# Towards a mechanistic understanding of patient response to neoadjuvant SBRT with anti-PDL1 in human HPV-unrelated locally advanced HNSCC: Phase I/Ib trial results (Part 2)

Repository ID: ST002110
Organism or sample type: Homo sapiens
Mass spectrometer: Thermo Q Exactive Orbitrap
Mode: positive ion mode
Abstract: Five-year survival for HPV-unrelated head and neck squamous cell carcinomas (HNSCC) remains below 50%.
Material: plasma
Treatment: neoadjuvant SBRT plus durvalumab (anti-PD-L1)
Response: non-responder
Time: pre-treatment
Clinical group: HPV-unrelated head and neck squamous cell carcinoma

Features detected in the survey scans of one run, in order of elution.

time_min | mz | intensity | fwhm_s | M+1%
0.64 | 176.936 | 3.1e5 | 2 | -
0.64 | 396.872 | 3.1e5 | 1 | -
0.64 | 188.176 | 2.8e5 | 2 | -
0.64 | 478.835 | 2.7e5 | 1 | -
0.64 | 464.858 | 2.4e5 | 1 | -
0.64 | 410.847 | 2.4e5 | 1 | -
0.64 | 336.015 | 2.3e5 | 1 | -
0.64 | 328.884 | 1.8e5 | 1 | -
0.64 | 263.013 | 1.7e5 | 1 | -
0.64 | 205.154 | 1.7e5 | 2 | -
0.64 | 201.088 | 1.7e5 | 3 | -
0.64 | 284.995 | 1.6e5 | 2 | -
0.64 | 216.014 | 1.5e5 | 2 | -
0.64 | 268.027 | 1.5e5 | 2 | -
0.64 | 192.910 | 1.1e5 | 1 | -
0.64 | 286.951 | 1.1e5 | 2 | -
0.64 | 306.976 | 1.1e5 | 2 | -
0.64 | 108.949 | 3.2e5 | 2 | -
0.64 | 818.775 | 2.2e5 | 1 | -
0.64 | 886.761 | 1.6e5 | 1 | -
0.64 | 105.042 | 1.4e5 | 2 | -
0.64 | 192.074 | 1.4e5 | 3 | -
0.64 | 186.912 | 1.0e5 | 2 | -
0.66 | 100.917 | 1.9e5 | 1 | -
0.66 | 116.891 | 1.8e5 | 1 | -
0.66 | 298.052 | 1.5e5 | 3 | -
0.66 | 165.988 | 1.3e5 | 2 | -
0.66 | 152.032 | 3.6e5 | 2 | -
0.66 | 133.061 | 3.3e5 | 2 | -
0.66 | 308.954 | 3.2e5 | 1 | -
0.66 | 172.851 | 2.9e5 | 1 | -
0.66 | 228.813 | 2.9e5 | 1 | -
0.66 | 185.960 | 2.8e5 | 2 | -
0.66 | 155.043 | 2.8e5 | 2 | -
0.66 | 238.862 | 1.3e5 | 2 | -
0.67 | 436.882 | 3.6e5 | 2 | -
0.67 | 102.054 | 3.4e5 | 2 | -
0.67 | 192.024 | 3.3e5 | 1 | -
0.67 | 230.810 | 2.9e5 | 1 | -
0.67 | 399.089 | 2.7e5 | 1 | -
0.67 | 214.058 | 2.6e5 | 3 | -
0.67 | 158.922 | 2.2e5 | 4 | -
0.67 | 205.068 | 2.1e5 | 1 | -
0.67 | 119.083 | 3.4e5 | 3 | -
0.67 | 154.059 | 3.2e5 | 1 | -
0.67 | 276.119 | 3.1e5 | 2 | -
0.67 | 127.039 | 2.3e5 | 2 | -
0.68 | 381.025 | 3.0e5 | 3 | -
0.68 | 390.990 | 2.4e5 | 3 | -
0.68 | 279.055 | 2.3e5 | 3 | -
0.68 | 711.072 | 2.2e5 | 2 | -
0.68 | 434.973 | 1.8e5 | 2 | -
0.68 | 190.118 | 1.3e5 | 2 | -
0.68 | 943.224 | 3.4e5 | 1 | -
0.68 | 175.108 | 3.3e5 | 2 | -
0.68 | 271.089 | 3.1e5 | 2 | -
0.68 | 124.036 | 2.6e5 | 1 | -
0.68 | 117.068 | 2.5e5 | 2 | -
0.68 | 179.048 | 2.4e5 | 2 | -
0.68 | 180.087 | 2.4e5 | 2 | -
0.68 | 921.243 | 2.1e5 | 1 | -
0.68 | 123.055 | 1.9e5 | 2 | -
0.68 | 110.060 | 1.8e5 | 2 | -
0.68 | 749.111 | 1.6e5 | 3 | -
0.68 | 171.076 | 1.2e5 | 4 | -
0.69 | 170.033 | 3.6e5 | 2 | -
0.69 | 88.039 | 3.6e5 | 10 | -
0.69 | 176.128 | 3.5e5 | 1 | -
0.69 | 96.044 | 3.5e5 | 2 | -
0.69 | 189.123 | 3.4e5 | 2 | -
0.69 | 194.117 | 3.2e5 | 2 | -
0.69 | 139.050 | 3.1e5 | 1 | -
0.69 | 623.141 | 2.9e5 | 2 | -
0.69 | 263.124 | 2.9e5 | 2 | -
0.69 | 230.990 | 2.7e5 | 1 | -
0.69 | 267.058 | 2.6e5 | 2 | -
0.69 | 134.027 | 2.6e5 | 2 | -
0.69 | 369.009 | 2.2e5 | 3 | -
0.69 | 318.190 | 2.1e5 | 2 | -
0.69 | 172.133 | 2.0e5 | 1 | -
0.69 | 210.050 | 1.8e5 | 2 | -
0.69 | 276.144 | 1.8e5 | 2 | -
0.69 | 159.028 | 1.7e5 | 1 | -
0.69 | 245.077 | 1.7e5 | 2 | -
0.69 | 173.092 | 1.6e5 | 4 | -
0.69 | 302.160 | 1.6e5 | 2 | -
0.69 | 263.087 | 1.5e5 | 12 | -
0.69 | 230.095 | 1.5e5 | 2 | -
0.69 | 183.154 | 1.2e5 | 1 | -
0.69 | 899.260 | 1.1e5 | 1 | -
0.69 | 114.055 | 3.5e5 | 2 | -
0.69 | 307.113 | 3.5e5 | 2 | -
0.69 | 103.054 | 2.4e5 | 2 | -
0.69 | 219.097 | 1.6e5 | 2 | -
0.69 | 262.128 | 1.5e5 | 1 | -
0.69 | 187.096 | 1.4e5 | 4 | -
0.69 | 142.086 | 1.3e5 | 3 | -
0.69 | 157.097 | 1.3e5 | 2 | -
0.69 | 159.113 | 8.4e4 | 2 | -
0.70 | 310.976 | 2.8e5 | 2 | -
0.70 | 252.971 | 2.7e5 | 2 | -
0.70 | 217.104 | 2.4e5 | 2 | -
0.70 | 196.060 | 2.0e5 | 2 | -
0.70 | 171.099 | 1.7e5 | 6 | -
0.70 | 134.045 | 1.5e5 | 4 | -
0.70 | 152.070 | 1.0e5 | 2 | -
0.70 | 146.060 | 3.4e5 | 2 | -
0.70 | 184.986 | 3.0e5 | 2 | -
0.70 | 261.131 | 2.6e5 | 2 | -
0.70 | 111.519 | 2.5e5 | 2 | -
0.70 | 682.063 | 2.2e5 | 5 | -
0.70 | 479.002 | 2.2e5 | 3 | -
0.70 | 472.994 | 2.1e5 | 3 | -
0.70 | 265.023 | 2.1e5 | 3 | -
0.70 | 383.964 | 2.0e5 | 3 | -
0.70 | 135.003 | 1.9e5 | 2 | -
0.70 | 140.986 | 1.9e5 | 2 | -
0.70 | 159.092 | 1.8e5 | 2 | -
0.70 | 239.149 | 1.7e5 | 1 | -
0.70 | 247.042 | 1.1e5 | 2 | -
0.70 | 273.047 | 1.0e5 | 2 | -
0.70 | 157.061 | 9.3e4 | 2 | -
0.70 | 324.001 | 8.9e4 | 2 | -
0.71 | 389.972 | 3.4e5 | 3 | -
0.71 | 138.906 | 3.0e5 | 2 | -
0.71 | 371.997 | 2.8e5 | 2 | -
0.71 | 151.035 | 2.4e5 | 2 | -
0.71 | 140.068 | 2.4e5 | 2 | -
0.71 | 249.061 | 2.2e5 | 2 | -
0.71 | 246.169 | 1.8e5 | 4 | -
0.71 | 570.036 | 1.7e5 | 2 | -
0.71 | 243.052 | 1.5e5 | 2 | -
0.71 | 405.947 | 1.5e5 | 1 | -
0.71 | 124.087 | 1.5e5 | 4 | -
0.71 | 211.069 | 1.4e5 | 2 | -
0.71 | 511.107 | 1.3e5 | 4 | -
0.71 | 548.054 | 1.3e5 | 1 | -
0.71 | 312.952 | 1.0e5 | 2 | -
0.71 | 555.080 | 9.5e4 | 1 | -
0.71 | 84.057 | 9.4e4 | 1 | -
0.71 | 126.091 | 8.8e4 | 4 | -
0.71 | 114.893 | 6.1e4 | 2 | -
0.71 | 353.026 | 1.7e5 | 5 | -
0.71 | 339.037 | 1.5e5 | 7 | -
0.71 | 175.511 | 1.1e5 | 6 | -
0.71 | 155.154 | 5.9e4 | 4 | -
0.72 | 665.088 | 6.4e4 | 8 | -
0.72 | 210.127 | 1.9e5 | 8 | -
0.72 | 376.020 | 1.1e5 | 3 | -
0.73 | 921.240 | 8.2e4 | 5 | -
0.73 | 115.957 | 3.7e4 | 2 | -
0.74 | 203.102 | 1.0e5 | 16 | -
0.74 | 187.126 | 6.8e4 | 6 | -
0.74 | 283.262 | 6.6e4 | 2 | -
0.74 | 139.050 | 4.6e4 | 2 | -
0.74 | 937.210 | 2.9e4 | 3 | -
0.74 | 124.036 | 1.3e5 | 1 | -
0.74 | 609.174 | 6.5e4 | 5 | -
0.74 | 168.960 | 3.5e4 | 2 | -
0.75 | 660.081 | 3.0e5 | 9 | -
0.75 | 696.058 | 7.4e4 | 3 | -
0.75 | 186.131 | 7.1e4 | 4 | -
0.75 | 118.049 | 7.1e4 | 3 | -
0.75 | 148.023 | 6.8e4 | 5 | -
0.75 | 158.981 | 5.7e4 | 5 | -
0.75 | 103.095 | 4.7e4 | 2 | -
0.75 | 73.398 | 4.5e4 | 3 | -
0.75 | 135.101 | 4.4e4 | 6 | -
0.75 | 129.054 | 3.0e4 | 3 | -
0.75 | 86.060 | 3.5e5 | 6 | -
0.75 | 75.947 | 1.5e5 | 6 | -
0.75 | 156.984 | 1.4e5 | 6 | -
0.75 | 215.983 | 1.4e5 | 5 | -
0.75 | 389.987 | 1.2e5 | 5 | -
0.75 | 379.990 | 1.2e5 | 7 | -
0.75 | 192.068 | 9.9e4 | 2 | -
0.75 | 372.994 | 9.8e4 | 6 | -
0.75 | 218.984 | 8.2e4 | 6 | -
0.75 | 198.010 | 7.4e4 | 4 | -
0.75 | 280.154 | 7.2e4 | 3 | -
0.75 | 529.088 | 6.3e4 | 2 | -
0.75 | 151.062 | 5.8e4 | 1 | -
0.75 | 216.019 | 4.6e4 | 5 | -
0.75 | 75.044 | 4.4e4 | 6 | -
0.75 | 182.033 | 4.0e4 | 3 | -
0.75 | 120.966 | 3.9e4 | 2 | -
0.75 | 111.541 | 3.5e4 | 5 | -
0.76 | 75.080 | 5.8e4 | 5 | -
0.76 | 126.055 | 3.6e4 | 3 | -
0.77 | 186.539 | 2.5e5 | 5 | -
0.77 | 146.044 | 2.0e5 | 9 | -
0.77 | 899.260 | 1.9e5 | 4 | 28
0.77 | 81.520 | 1.8e5 | 6 | -
0.77 | 191.102 | 1.8e5 | 9 | -
0.77 | 646.101 | 1.2e5 | 2 | -
0.77 | 386.990 | 1.0e5 | 6 | -
0.77 | 392.982 | 1.0e5 | 5 | -
0.77 | 333.059 | 9.1e4 | 3 | -
0.77 | 297.107 | 6.8e4 | 4 | -
0.77 | 85.078 | 4.5e4 | 4 | -
0.77 | 127.075 | 4.0e4 | 8 | -
0.77 | 81.045 | 3.7e4 | 7 | -
0.77 | 114.055 | 2.5e5 | 4 | -
0.77 | 952.172 | 1.7e5 | 5 | -
0.77 | 133.069 | 1.3e5 | 6 | -
0.77 | 915.231 | 9.6e4 | 2 | -
0.77 | 158.037 | 9.4e4 | 5 | -
0.77 | 195.525 | 6.7e4 | 8 | -
0.77 | 199.180 | 5.9e4 | 9 | -
0.78 | 358.996 | 6.6e4 | 10 | -
0.78 | 153.033 | 6.0e4 | 7 | -
0.78 | 974.152 | 6.0e4 | 5 | -
0.78 | 100.021 | 3.9e4 | 4 | -
0.78 | 175.031 | 1.8e5 | 6 | -
0.78 | 248.096 | 1.6e5 | 9 | -
0.78 | 332.048 | 7.8e4 | 6 | -
0.78 | 201.087 | 7.6e4 | 7 | -
0.78 | 372.072 | 6.2e4 | 3 | -
0.78 | 183.101 | 4.5e4 | 45 | -
0.78 | 190.084 | 4.4e4 | 9 | -
0.79 | 370.999 | 2.6e5 | 8 | -
0.79 | 233.113 | 2.4e5 | 5 | -
0.79 | 133.032 | 2.2e5 | 2 | -
0.79 | 674.076 | 2.1e5 | 6 | 34
0.79 | 123.055 | 1.7e5 | 10 | -
0.79 | 168.982 | 1.5e5 | 8 | -
0.79 | 384.994 | 1.4e5 | 6 | -
0.79 | 108.023 | 1.3e5 | 5 | -
0.79 | 443.985 | 1.2e5 | 17 | -
0.79 | 210.009 | 1.2e5 | 9 | -
0.79 | 385.991 | 1.1e5 | 8 | -
0.79 | 299.105 | 9.5e4 | 8 | -
0.79 | 217.979 | 8.9e4 | 4 | -
0.79 | 205.082 | 8.8e4 | 10 | -
0.79 | 648.100 | 7.8e4 | 7 | 67
0.79 | 283.262 | 7.4e4 | 5 | -
0.79 | 118.049 | 7.2e4 | 1 | -
0.79 | 129.102 | 6.5e4 | 5 | -
0.79 | 624.140 | 6.5e4 | 5 | -
0.79 | 103.058 | 6.5e4 | 2 | -
0.79 | 155.003 | 6.3e4 | 6 | -
0.79 | 176.055 | 5.4e4 | 5 | -
0.79 | 112.519 | 5.2e4 | 4 | -
0.79 | 956.177 | 4.7e4 | 3 | -
0.79 | 111.039 | 3.5e5 | 8 | -
0.79 | 94.045 | 3.3e5 | 9 | -
0.79 | 139.018 | 2.5e5 | 7 | -
0.79 | 99.092 | 1.9e5 | 3 | -
0.79 | 609.146 | 1.9e5 | 4 | -
0.79 | 131.534 | 1.7e5 | 1 | -
0.79 | 122.547 | 1.6e5 | 2 | -
0.79 | 113.071 | 1.5e5 | 54 | -
0.79 | 97.076 | 1.4e5 | 13 | -
0.79 | 664.088 | 1.3e5 | 6 | -
0.79 | 115.086 | 9.8e4 | 13 | -
0.79 | 70.013 | 5.7e4 | 4 | -
0.79 | 241.030 | 5.5e4 | 3 | -
0.79 | 72.044 | 5.4e4 | 8 | -
0.79 | 101.047 | 5.3e4 | 5 | -
0.79 | 94.545 | 4.7e4 | 7 | -
0.79 | 935.197 | 4.5e4 | 3 | -
0.79 | 101.096 | 3.2e4 | 7 | -
0.79 | 133.993 | 2.7e4 | 3 | -
0.80 | 117.102 | 3.4e5 | 4 | -
0.80 | 106.086 | 1.5e5 | 3 | -
0.80 | 280.162 | 1.1e5 | 63 | -
0.80 | 647.102 | 7.4e4 | 6 | -
0.80 | 87.055 | 6.1e4 | 47 | -
0.80 | 140.991 | 5.7e4 | 1 | -
0.80 | 90.091 | 5.3e4 | 4 | -
0.80 | 128.118 | 3.7e4 | 3 | -
0.80 | 113.107 | 3.5e4 | 4 | -
0.80 | 131.118 | 3.4e4 | 2 | -
0.80 | 83.038 | 3.1e4 | 4 | -
0.81 | 641.108 | 3.5e5 | 7 | -
0.81 | 877.279 | 2.8e5 | 4 | 35
0.81 | 87.092 | 2.5e5 | 3 | -
0.81 | 355.011 | 1.7e5 | 14 | -
0.81 | 634.104 | 1.2e5 | 4 | -
0.81 | 135.003 | 1.1e5 | 3 | -
0.81 | 663.090 | 1.0e5 | 5 | -
0.81 | 356.009 | 1.0e5 | 10 | -
0.81 | 89.071 | 1.0e5 | 6 | -
0.81 | 953.175 | 7.3e4 | 5 | -
0.81 | 933.197 | 7.1e4 | 3 | -
0.81 | 103.086 | 6.7e4 | 2 | -
0.81 | 636.104 | 6.5e4 | 12 | -
0.81 | 527.182 | 5.5e4 | 8 | -
0.81 | 901.234 | 4.8e4 | 3 | -
0.81 | 214.988 | 4.3e4 | 7 | -
0.81 | 162.065 | 4.2e4 | 6 | -
0.81 | 190.050 | 3.2e4 | 3 | -
0.81 | 134.039 | 1.4e5 | 9 | -
0.81 | 192.050 | 9.6e4 | 7 | -
0.81 | 934.197 | 7.7e4 | 7 | -
0.81 | 106.520 | 7.1e4 | 9 | -
0.81 | 143.930 | 6.9e4 | 8 | -
0.81 | 587.193 | 5.8e4 | 6 | -
0.81 | 310.022 | 5.4e4 | 9 | -
0.81 | 651.090 | 5.1e4 | 3 | -
0.81 | 191.091 | 4.8e4 | 8 | -
0.81 | 451.167 | 4.0e4 | 4 | -
0.81 | 158.012 | 3.7e4 | 5 | -
0.81 | 610.149 | 3.4e4 | 3 | -
0.81 | 251.009 | 2.9e4 | 4 | -
0.81 | 101.107 | 2.8e4 | 4 | -
0.82 | 140.082 | 6.1e4 | 4 | -
0.82 | 354.011 | 2.3e5 | 15 | -
0.82 | 112.519 | 5.2e4 | 2 | -
0.82 | 694.019 | 4.2e4 | 8 | -
0.82 | 127.087 | 4.0e4 | 3 | -
0.82 | 132.085 | 3.0e4 | 4 | -
0.83 | 172.004 | 5.7e4 | 7 | -
0.83 | 171.006 | 5.6e4 | 11 | -
0.83 | 921.194 | 4.7e4 | 7 | -
0.83 | 162.034 | 4.0e4 | 6 | -
0.83 | 174.012 | 3.6e4 | 12 | -
0.83 | 175.012 | 1.9e5 | 17 | -
0.83 | 176.010 | 6.4e4 | 5 | -
0.83 | 127.979 | 3.8e4 | 5 | -
0.84 | 107.019 | 3.8e4 | 5 | -
0.85 | 129.980 | 5.2e4 | 8 | -
0.85 | 736.076 | 4.5e4 | 3 | -
0.85 | 179.093 | 4.4e4 | 17 | -
0.85 | 383.964 | 2.9e4 | 3 | -
0.85 | 190.029 | 2.5e4 | 2 | -
0.85 | 116.107 | 1.4e5 | 9 | -
0.85 | 369.041 | 1.3e5 | 13 | -
0.85 | 134.117 | 9.4e4 | 5 | -
0.85 | 955.198 | 3.9e4 | 4 | -
0.85 | 369.351 | 3.7e4 | 2 | -
0.86 | 130.977 | 5.2e4 | 7 | -
0.86 | 155.070 | 2.4e4 | 3 | -
0.87 | 193.034 | 1.2e5 | 3 | -
0.87 | 99.044 | 9.6e4 | 55 | -
0.87 | 236.956 | 9.2e4 | 27 | -
0.87 | 695.017 | 6.6e4 | 15 | -
0.87 | 130.987 | 6.1e4 | 10 | -
0.87 | 406.030 | 4.1e4 | 3 | -
0.87 | 148.988 | 3.5e4 | 4 | -
0.87 | 305.018 | 3.1e4 | 2 | -
0.87 | 125.096 | 3.0e4 | 13 | -
0.87 | 142.984 | 2.8e4 | 4 | -
0.87 | 229.154 | 3.3e5 | 2 | -
0.87 | 86.060 | 2.4e5 | 20 | -
0.87 | 133.032 | 2.1e5 | 2 | -
0.87 | 629.104 | 2.0e5 | 9 | 32
0.87 | 302.019 | 1.8e5 | 29 | -
0.87 | 363.036 | 1.2e5 | 29 | -
0.87 | 148.042 | 7.3e4 | 2 | -
0.87 | 98.096 | 5.9e4 | 24 | -
0.87 | 538.035 | 5.5e4 | 3 | -
0.87 | 447.992 | 5.0e4 | 2 | -
0.87 | 127.039 | 3.9e4 | 17 | -
0.87 | 157.086 | 3.5e4 | 4 | -
0.87 | 428.036 | 3.0e4 | 2 | -
0.87 | 126.055 | 3.0e4 | 9 | -
0.88 | 177.087 | 3.1e5 | 20 | -
0.88 | 123.044 | 1.6e5 | 3 | -
0.88 | 96.044 | 1.5e5 | 2 | -
0.88 | 202.118 | 1.1e5 | 2 | -
0.88 | 229.012 | 1.1e5 | 2 | -
0.88 | 147.044 | 9.9e4 | 3 | -
0.88 | 192.068 | 8.5e4 | 2 | -
0.88 | 248.148 | 7.7e4 | 2 | -
0.88 | 129.018 | 7.6e4 | 3 | -
0.88 | 119.049 | 7.6e4 | 1 | -
0.88 | 101.060 | 7.5e4 | 55 | -
0.88 | 187.985 | 7.2e4 | 3 | -
0.88 | 96.515 | 6.7e4 | 5 | -
0.88 | 147.029 | 6.3e4 | 3 | -
0.88 | 175.024 | 6.2e4 | 3 | -
0.88 | 174.034 | 5.8e4 | 3 | -
0.88 | 289.981 | 5.2e4 | 3 | -
0.88 | 104.053 | 5.2e4 | 2 | -
0.88 | 139.003 | 4.9e4 | 3 | -
0.88 | 156.024 | 3.7e4 | 2 | -
0.88 | 290.977 | 3.5e4 | 3 | -
0.88 | 202.029 | 3.5e4 | 2 | -
0.88 | 324.001 | 3.1e4 | 4 | -
0.88 | 708.037 | 2.8e4 | 9 | -
0.88 | 129.054 | 2.8e4 | 2 | -
0.88 | 140.068 | 2.7e4 | 3 | -
0.88 | 112.519 | 4.2e4 | 4 | -
0.88 | 220.051 | 3.4e4 | 8 | -
0.88 | 145.049 | 3.2e4 | 6 | -
0.88 | 200.128 | 3.2e4 | 3 | -
0.88 | 113.107 | 2.7e4 | 2 | -
0.89 | 79.018 | 5.8e4 | 8 | -
0.89 | 169.086 | 3.9e4 | 5 | -
0.90 | 88.023 | 4.7e4 | 5 | -
0.90 | 369.351 | 4.3e4 | 18 | -
0.90 | 185.153 | 2.8e4 | 2 | -
0.90 | 118.065 | 2.5e4 | 7 | -
0.91 | 73.065 | 4.1e4 | 52 | -
0.91 | 99.080 | 2.8e4 | 4 | -
0.91 | 91.027 | 2.3e4 | 3 | -
0.91 | 172.977 | 2.1e5 | 16 | -
0.91 | 214.003 | 5.8e4 | 16 | -
0.91 | 118.050 | 4.8e4 | 55 | -
